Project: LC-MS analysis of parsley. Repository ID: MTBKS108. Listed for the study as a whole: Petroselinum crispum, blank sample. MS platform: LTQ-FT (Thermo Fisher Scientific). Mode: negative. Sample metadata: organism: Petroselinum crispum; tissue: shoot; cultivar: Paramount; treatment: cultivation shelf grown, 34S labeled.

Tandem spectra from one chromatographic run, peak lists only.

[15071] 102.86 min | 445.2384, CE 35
**>15%** 381.1209, 383.3192, 388.2651, 400.3936, 401.3440, 409.3392, 426.2912, 427.2955, 439.3971
**<15%** 192.9062, 221.1076, 257.2936, 277.2753, 293.9363, 307.8124, 338.9762, 353.3134, 390.2839, 402.4189, 407.2302, 408.4842, 413.3382, 415.4003, 417.3516, 428.7707, 437.3192, 438.1779, 441.2269

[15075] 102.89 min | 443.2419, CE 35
**>15%** 293.0998, 387.4746, 396.7124, 398.4899, 399.4147, 407.3658, 424.3595, 425.4059
**<15%** 179.0020, 214.1781, 230.2531, 257.2055, 277.2934, 278.2596, 289.3082, 335.2983, 341.1951, 343.1667, 347.3470, 357.7785, 369.2946, 371.2204, 382.3194, 391.4433, 393.1417, 401.4206, 405.1644, 437.2555

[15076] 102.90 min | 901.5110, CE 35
**>15%** 755.5990, 756.5562
**<15%** 737.5505, 738.6254

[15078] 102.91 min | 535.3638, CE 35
**>15%** 273.1437, 274.2174, 279.2495
**<15%** 155.0291, 181.1156, 182.1382, 199.0716, 200.1420, 255.1429, 256.1309, 521.5486

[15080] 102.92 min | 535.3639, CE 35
**>15%** 273.2037, 279.3244
**<15%** 155.0928, 181.1465, 199.0836, 255.1803, 517.3882

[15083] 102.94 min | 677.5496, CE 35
**>15%** 593.2401, 604.0159, 613.1382, 615.8900, 617.7615, 631.4764, 633.3091, 641.6978, 659.6849
**<15%** 269.2743, 303.2617, 321.0611, 351.1985, 384.7037, 425.2833, 448.5172, 477.1755, 505.5701, 568.3652, 573.3436, 576.1000, 601.7194, 605.6038, 617.0034, 630.4429, 632.3695, 633.9984, 661.3799

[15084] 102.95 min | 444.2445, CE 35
**>15%** 207.1644, 275.2207, 387.3925, 388.3559, 400.7058, 407.6785, 408.3740, 439.3548
**<15%** 147.0473, 191.0547, 204.0503, 210.8400, 277.9841, 295.1729, 299.3416, 326.2410, 339.1754, 354.0227, 354.6946, 357.2288, 359.2749, 373.6964, 382.4674, 383.6663, 385.2190, 389.6880, 414.1776, 429.5060

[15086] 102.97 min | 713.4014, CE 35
**>15%** 297.2470, 313.2191, 325.2051, 357.2415, 385.1007, 401.0349, 459.3481, 471.2756, 609.5053, 637.5379, 638.5441, 653.5350, 669.6125, 680.7488, 681.4041, 695.4028, 697.5589
**<15%** 283.1224, 298.3516, 327.2798, 341.2556, 403.2726, 460.3220, 619.6904, 652.5275, 654.5724, 663.4819, 668.7790

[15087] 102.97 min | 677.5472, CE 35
**>15%** 366.1543, 467.5418, 517.7791, 593.0800, 604.0132, 605.3515, 613.2571, 615.8602, 617.7735, 623.5449, 631.6466, 633.5890, 639.3255, 641.6245, 645.5533, 659.3508, 660.2408
**<15%** 281.0653, 291.2803, 347.1240, 447.4503, 563.2680, 565.3782, 585.3739, 630.7568, 635.9183, 642.7411, 646.5482

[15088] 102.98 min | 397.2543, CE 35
**>15%** 325.3875, 335.3206, 343.2896, 353.3969, 361.2193, 379.4247
**<15%** 141.1488, 231.2861, 257.0865, 260.2325, 275.2439, 310.8313, 315.1308, 334.6989, 350.9097, 352.2565, 355.1408, 375.4529, 377.3998

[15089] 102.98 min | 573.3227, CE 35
**>15%** 519.5280
**<15%** 529.1877, 555.0514

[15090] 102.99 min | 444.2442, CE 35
**>15%** 255.2291, 269.1504, 313.2780, 353.9201, 387.3839, 399.4607, 400.3744, 407.4154, 415.3441, 425.3038, 426.3456
**<15%** 179.0402, 274.2409, 288.0343, 298.0916, 314.8692, 339.3120, 341.0473, 376.0767, 383.2610, 385.2781, 386.3838, 391.4789, 392.4740, 408.2710, 409.0165, 430.3858, 437.1188

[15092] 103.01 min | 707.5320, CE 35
**>15%** 299.3661, 653.4826, 661.0311, 674.0411, 688.9828, 689.7896
**<15%** 273.2310, 407.4153, 431.0858, 437.0348, 437.8794, 489.0997, 591.6208, 603.9693, 606.8724, 618.8491, 619.7256, 621.6085, 623.6058, 644.8147, 645.8859, 647.6979, 651.6707, 662.7038, 663.4211, 671.2276, 675.4817, 677.5135

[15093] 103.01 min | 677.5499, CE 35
**>15%** 592.8832, 613.2045, 615.7615, 631.4326, 633.7537, 659.0417, 659.8804
**<15%** 248.2040, 318.2933, 335.3352, 379.3062, 383.1359, 439.4393, 485.5091, 506.4720, 509.2636, 537.4074, 562.1559, 589.6633, 603.4860, 609.6881, 617.0203, 621.6378, 635.6258, 641.9208, 649.4284, 655.1636, 672.8345

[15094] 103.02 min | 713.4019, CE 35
**>15%** 459.3271, 471.2985, 609.4758, 637.5403, 663.3221, 681.4265, 695.4667
**<15%** 297.0726, 313.3284, 325.2555, 327.2478, 341.3600, 357.1596, 373.2910, 385.2050, 388.4454, 401.2559, 460.3603, 619.5309, 638.5190, 653.5251, 669.5768, 680.6274, 694.7977, 697.1836

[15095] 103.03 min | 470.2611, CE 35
**>15%** 451.4578, 452.4827
**<15%** 426.4832, 433.5157

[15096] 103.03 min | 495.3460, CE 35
**>15%** 431.1165, 476.4092, 477.5356
**<15%** 433.6659, 451.5142, 459.3294, 463.4268, 478.4050, 479.4908, 480.2265

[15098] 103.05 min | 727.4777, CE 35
**>15%** 485.1119, 580.5109, 581.4982, 683.6524, 709.6533
**<15%** 285.1921, 313.2348, 342.2663, 355.3856, 387.3659, 413.3480, 415.3954, 431.2585, 459.4412, 463.2614, 572.6243, 607.2242, 624.3388, 653.1509, 659.6472, 663.2817, 681.3042, 682.6954, 691.0720, 695.4516, 711.4103

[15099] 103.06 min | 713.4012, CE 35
**>15%** 385.3008, 459.3896, 460.3738, 471.2075, 609.4966, 637.4470, 638.5651, 653.5211, 669.4654, 680.7740, 681.4268, 695.4288
**<15%** 271.3235, 285.1404, 297.2425, 313.0634, 325.1214, 327.2625, 329.3215, 341.1909, 357.1772, 388.4730, 401.2748, 445.3765, 619.4446, 663.4230, 668.4857, 696.4676

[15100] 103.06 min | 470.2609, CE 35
**>15%** 389.4735, 451.5037, 452.4863
**<15%** 426.4506

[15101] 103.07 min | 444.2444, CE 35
**>15%** 131.1036, 386.0335, 387.4271, 388.3080, 399.3357, 400.3562, 407.8410, 408.4497, 427.3913
**<15%** 185.1749, 232.2901, 293.2202, 331.3231, 344.1055, 347.6559, 353.4045, 369.1300, 383.3474, 392.3800, 401.4602, 426.3307, 428.1185, 429.4269

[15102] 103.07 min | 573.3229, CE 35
**>15%** 519.5425
**<15%** 529.3474, 554.6677, 555.6165

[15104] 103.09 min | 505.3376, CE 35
**>15%** 459.5077
**<15%** 461.3004, 462.5347, 463.6516, 486.3784, 487.4885

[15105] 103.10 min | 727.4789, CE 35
**>15%** 431.4152, 485.2433, 581.6307, 683.6591, 709.6177
**<15%** 267.2771, 285.1978, 313.3184, 341.1363, 413.2772, 415.3316, 481.2832, 563.4576, 580.9588, 597.5664, 641.5793, 663.3113, 665.9742, 680.4014, 684.3912, 691.1954

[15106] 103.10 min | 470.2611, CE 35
**>15%** 451.4886, 452.4640
**<15%** 425.6911, 426.4307, 433.5073

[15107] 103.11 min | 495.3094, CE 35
**>15%** 182.0962, 431.0467, 451.5399, 476.4709, 477.5265, 478.4584
**<15%** 184.8705, 405.0739, 409.3841, 415.3000, 423.3298, 448.3469, 449.4424, 450.5078, 457.1497, 463.1568, 467.4339, 479.4662, 480.5041, 485.6540

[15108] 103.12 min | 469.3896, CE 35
**>15%** 451.4799
**<15%** 433.4950

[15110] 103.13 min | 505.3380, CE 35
**>15%** 459.5372
**<15%** 460.8602, 462.5176, 463.8511, 486.3648, 487.3441, 489.5689

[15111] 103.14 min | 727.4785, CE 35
**>15%** 431.3174, 580.8517, 581.5541, 709.4227
**<15%** 285.2387, 313.3008, 413.4230, 683.4703

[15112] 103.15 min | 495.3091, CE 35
**>15%** 182.0409, 182.9929, 431.0602, 433.6631, 449.3216, 477.4375, 478.5626, 480.3880
**<15%** 214.9172, 253.8484, 255.1147, 289.3469, 351.3497, 355.3688, 381.2939, 391.9614, 409.3465, 419.4223, 435.7152, 439.5016, 457.0497, 459.4029, 468.1270, 479.4604

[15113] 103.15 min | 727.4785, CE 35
**>15%** 431.4959, 581.5433, 582.5292, 709.6202
**<15%** 313.3291, 413.3040, 414.2912, 641.6539, 683.5536, 710.6619

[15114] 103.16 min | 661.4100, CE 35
**>15%** 395.1830, 433.2770, 490.6776, 537.4988, 597.1785, 599.5641, 601.5616, 615.5861, 617.7919, 625.0757, 643.6246
**<15%** 375.6528, 384.9807, 393.4712, 462.3863, 548.0483, 557.2733, 557.9243, 563.2097, 574.3419, 587.7413, 593.5811, 607.3521, 616.3559, 625.9734, 629.5197, 645.1580, 659.4681

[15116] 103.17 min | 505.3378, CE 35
**>15%** 459.4841, 461.4911
**<15%** 448.9284, 460.8177, 462.5668, 486.5549, 487.3675

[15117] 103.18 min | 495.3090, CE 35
**>15%** 182.0060, 431.1035, 476.3396, 477.4362
**<15%** 182.9612, 369.1922, 381.0094, 409.3303, 423.7211, 432.0734, 435.4856, 439.6686, 449.4050, 450.7022, 459.3498, 460.1684, 467.0639, 478.5123, 479.2650, 480.2575

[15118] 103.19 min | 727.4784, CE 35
**>15%** 431.4049, 581.5358, 582.6277
**<15%** 313.2399, 413.3797, 683.6794, 709.4334, 710.4683

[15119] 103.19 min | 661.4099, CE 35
**>15%** 227.2393, 231.1593, 287.2770, 393.4116, 407.1951, 433.3594, 458.2813, 539.6694, 561.4014, 566.7999, 571.5842, 587.6509, 597.2680, 607.5162, 614.7742, 615.4921, 617.7531, 625.6223, 633.8351, 643.5461, 644.2020, 645.3530
**<15%** 201.1404, 351.4062, 475.5684, 562.5692, 599.5876, 626.4643

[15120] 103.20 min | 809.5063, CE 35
**>15%** 277.0840, 278.0535, 363.1334, 457.0161, 483.6606, 487.0283, 488.0912, 513.1639, 646.7111, 649.6689, 653.0837, 745.0997, 759.6503, 762.7836, 763.6608, 764.6896, 765.6028, 771.8679, 773.1563, 774.7901, 790.9619, 791.8945
**<15%** 418.3524, 439.3397, 463.9476, 593.5532, 712.8130, 728.9374

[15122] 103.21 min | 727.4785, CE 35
**>15%** 431.3450, 581.5289, 582.6279, 709.5902
**<15%** 267.2441, 285.2855, 413.3997, 432.3784, 563.3384, 683.7651, 710.6125

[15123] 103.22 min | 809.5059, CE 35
**>15%** 381.4290, 487.1679, 549.8920, 733.5239, 762.9971, 766.5048, 772.4937, 790.7856, 791.6215
**<15%** 248.8311, 297.3427, 439.3529, 456.3030, 478.2653, 513.1357, 556.1205, 584.0620, 605.6562, 610.6423, 701.3016, 734.6445, 741.8095, 746.5845, 752.8597, 764.9106, 765.7037, 777.4448, 794.8196

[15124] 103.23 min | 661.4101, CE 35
**>15%** 597.3781, 615.3018, 617.5787, 642.6126, 643.5578
**<15%** 288.3320, 311.1401, 405.2413, 433.4680, 458.0470, 509.3094, 539.3798, 541.5497, 556.0191, 557.1910, 563.1630, 579.6844, 599.6536, 601.3765, 602.2853, 625.3674, 626.2280, 641.8824, 644.2611, 645.2259

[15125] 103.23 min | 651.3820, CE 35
**>15%** 595.3580, 597.3275, 607.5709, 633.2656
**<15%** 387.4320, 396.3669, 497.6868, 560.1418, 561.7794, 563.7064, 583.4681, 588.8835, 591.7739, 592.6147, 606.0268, 608.6392, 622.2269, 634.3661, 636.4772

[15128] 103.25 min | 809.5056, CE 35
**>15%** 289.0666, 293.2991, 294.2974, 475.7803, 487.3972, 512.3535, 531.6024, 750.9684, 762.4246, 763.2515, 765.7865, 772.8755, 790.5502, 791.5638, 792.8438, 793.9376
**<15%** 496.4939, 511.2338, 513.2064, 549.8000, 556.2200, 584.3742, 641.5225, 677.4271, 744.9293, 761.3537, 773.5634, 780.4825

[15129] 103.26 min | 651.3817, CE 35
**>15%** 597.4792, 607.4775, 633.3098, 634.0392
**<15%** 387.4318, 389.4619, 397.4313, 413.1976, 467.1459, 489.5084, 566.8964, 575.0132, 579.2621, 591.7692, 593.2316, 595.4429, 596.8781, 620.3809, 623.2545, 636.4715

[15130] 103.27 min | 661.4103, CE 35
**>15%** 269.0190, 540.5775, 597.3132, 598.1882, 602.2631, 616.3408, 617.6909, 618.8530, 626.3911, 627.1931, 630.4650, 643.8174, 644.5240, 647.1479
**<15%** 250.2106, 290.2218, 322.3619, 506.8474, 524.4131, 529.2901, 534.4623, 545.6732, 574.5124, 589.8953, 600.6402, 603.0176, 620.1207, 632.0637

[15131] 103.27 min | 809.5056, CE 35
**>15%** 382.3134, 487.4650, 511.6237, 513.6115, 527.3831, 531.5121, 535.7828, 556.1057, 559.3448, 581.5270, 678.9388, 702.6833, 716.3953, 736.6747, 764.3287, 766.5115, 771.2490, 773.8006, 791.6769, 792.4787
**<15%** 452.4250, 507.6719, 539.1118, 653.4264, 738.7216, 745.0770, 751.0048, 763.2141

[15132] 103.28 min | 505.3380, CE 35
**>15%** 459.4975, 460.5555, 461.5427, 462.4702, 488.3862, 489.4722
**<15%** 255.2960, 277.2906, 342.3429, 426.1332, 445.2969, 448.2211, 463.4331, 468.6889, 469.4813, 470.7301, 477.3044, 478.4306, 487.5052

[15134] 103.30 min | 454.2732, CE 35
**>15%** 408.3815
**<15%** 436.2998

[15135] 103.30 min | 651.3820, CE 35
**>15%** 597.4376, 632.6126
**<15%** 192.8859, 294.2007, 413.1332, 485.6662, 521.6901, 564.9233, 577.4720, 591.8082, 595.5782, 607.4930, 614.6605, 633.6382, 636.5230

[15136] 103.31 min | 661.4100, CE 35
**>15%** 434.4835, 540.5139, 558.0413, 580.5823, 598.2910, 603.4416, 616.3542, 617.6353, 618.8112, 626.1746, 643.9280, 644.6284, 646.9274
**<15%** 205.0976, 251.2425, 333.1181, 341.2263, 437.1246, 491.9437, 539.4059, 575.6536, 578.7277, 590.6398, 597.1046, 600.1499, 602.0318, 627.6382, 645.8556

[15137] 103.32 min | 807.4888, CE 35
**>15%** 249.2920, 275.3223, 293.2601, 511.1290, 760.4396, 761.5265, 789.6697
**<15%** 485.1761, 529.1599, 554.2116, 733.9918, 763.5391, 771.7244, 788.7488

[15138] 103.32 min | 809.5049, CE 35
**>15%** 250.0457, 251.1045, 293.3304, 296.1704, 338.3069, 341.2112, 454.3893, 479.3818, 500.0711, 516.1043, 521.5427, 682.3140, 683.8574, 705.5089, 722.2426, 737.9120, 747.8167, 756.9698, 763.3716, 764.4127, 765.5695, 766.9847, 772.1700, 774.0588, 774.7844, 791.9701, 792.6849, 795.5717
